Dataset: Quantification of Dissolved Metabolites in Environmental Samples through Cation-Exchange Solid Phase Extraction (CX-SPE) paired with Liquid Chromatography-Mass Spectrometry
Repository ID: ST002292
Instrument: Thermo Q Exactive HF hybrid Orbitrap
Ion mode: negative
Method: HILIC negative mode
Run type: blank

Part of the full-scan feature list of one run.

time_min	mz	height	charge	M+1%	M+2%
9.88	231.100	4.1e4	-	-	-
9.90	90.009	2.9e5	-	-	-
9.90	149.046	2.0e5	-	-	-
9.90	210.060	1.7e5	-	-	-
9.90	190.073	1.6e5	-	-	-
9.90	167.053	1.1e5	-	-	-
9.90	146.035	1.1e5	-	-	-
9.90	151.062	1.0e5	-	-	-
9.90	158.072	8.8e4	-	-	-
9.90	138.030	8.5e4	-	-	-
9.90	76.003	7.7e4	-	-	-
9.90	201.089	7.7e4	-	-	-
9.90	192.089	7.4e4	-	-	-
9.90	76.987	7.0e4	-	-	-
9.90	255.101	6.8e4	-	-	-
9.90	137.046	6.7e4	-	-	-
9.90	199.074	6.3e4	-	-	-
9.90	109.051	5.9e4	-	-	-
9.90	112.040	5.7e4	-	-	-
9.90	117.019	5.4e4	-	-	-
9.90	179.093	5.3e4	-	-	-
9.90	240.101	4.7e4	-	-	-
9.90	271.096	4.4e4	-	-	-
9.90	190.062	4.4e4	-	-	-
9.90	115.050	4.3e4	-	-	-
9.91	212.017	6.8e4	-	-	-
9.91	197.083	5.0e4	-	-	-
9.94	87.019	1.6e5	-	-	-
9.94	207.030	9.3e4	-	-	-
9.94	142.040	6.0e4	-	-	-
9.94	203.057	5.6e4	-	-	-
9.94	229.084	5.2e4	-	-	-
9.96	162.030	4.9e4	-	-	-
9.97	288.059	4.4e4	-	-	-
10.02	126.904	4.1e4	-	-	-
10.04	125.899	8.9e4	-	-	-
10.07	243.100	4.5e4	-	-	-
10.07	268.902	4.4e4	-	-	-
10.07	159.030	4.4e4	-	-	-
10.08	176.994	2.7e5	-	-	-
